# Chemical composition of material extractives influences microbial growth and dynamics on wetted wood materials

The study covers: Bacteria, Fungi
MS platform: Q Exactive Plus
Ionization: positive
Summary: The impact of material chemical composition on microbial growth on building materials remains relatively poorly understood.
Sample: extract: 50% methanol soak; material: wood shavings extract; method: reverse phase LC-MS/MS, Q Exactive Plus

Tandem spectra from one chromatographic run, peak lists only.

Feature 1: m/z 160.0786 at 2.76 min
[113.963 ... 999, 118.032 ... 279, 97.969 ... 276, 75.026 ... 195, 92.052 ... 145, 141.958 ... 131, 72.937 ... 126, 133.065 ... 104, 56.942 ... 82, 127.979 ... 68]

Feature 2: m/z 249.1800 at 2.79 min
[161.096 ... 999, 118.077 ... 266, 176.119 ... 103, 160.125 ... 83, 162.099 ... 65]

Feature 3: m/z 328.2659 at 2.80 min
[75.026 ... 999, 98.984 ... 900, 286.221 ... 124, 117.073 ... 119, 93.037 ... 93, 147.044 ... 46, 304.231 ... 40]

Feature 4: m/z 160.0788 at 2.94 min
[113.964 ... 999, 118.032 ... 288, 97.969 ... 261, 75.026 ... 183, 92.052 ... 157, 72.937 ... 125, 141.958 ... 109, 133.065 ... 99, 56.942 ... 77, 127.979 ... 63]

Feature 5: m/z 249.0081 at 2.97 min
[161.096 ... 999, 118.077 ... 238, 217.989 ... 102, 194.974 ... 79, 160.124 ... 77, 114.091 ... 72, 176.119 ... 56]

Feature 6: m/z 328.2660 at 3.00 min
[98.984 ... 999, 75.026 ... 870, 137.059 ... 153, 286.219 ... 134, 85.028 ... 114, 117.073 ... 109, 178.038 ... 101, 71.049 ... 67, 187.044 ... 62]

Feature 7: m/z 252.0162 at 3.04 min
[120.057 ... 999, 149.023 ... 715, 229.001 ... 484, 238.996 ... 343, 137.059 ... 315, 163.075 ... 171, 211.026 ... 122, 121.060 ... 114, 196.974 ... 110, 187.075 ... 101]

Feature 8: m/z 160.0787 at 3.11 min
[113.964 ... 999, 118.032 ... 269, 97.969 ... 239, 75.026 ... 190, 92.053 ... 155, 72.937 ... 142, 141.958 ... 123, 133.065 ... 102, 56.942 ... 79, 127.979 ... 67]

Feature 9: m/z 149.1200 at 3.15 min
[73.065 ... 999, 59.049 ... 514, 121.028 ... 256, 132.003 ... 208, 130.966 ... 146, 131.049 ... 97, 89.940 ... 96, 105.033 ... 84, 104.009 ... 82, 122.019 ... 64]

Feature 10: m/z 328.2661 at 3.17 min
[98.984 ... 999, 75.026 ... 894, 117.073 ... 143, 93.036 ... 80, 286.219 ... 77, 304.231 ... 42]

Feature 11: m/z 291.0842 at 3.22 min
[157.083 ... 999, 217.990 ... 864, 218.993 ... 270, 249.007 ... 238, 225.992 ... 153, 139.038 ... 141, 291.082 ... 128, 194.974 ... 120, 233.985 ... 119, 205.990 ... 108]

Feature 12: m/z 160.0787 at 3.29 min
[113.964 ... 999, 118.032 ... 247, 97.969 ... 240, 75.026 ... 161, 72.937 ... 147, 92.053 ... 130, 141.959 ... 111, 133.065 ... 96, 56.942 ... 71, 127.979 ... 69]
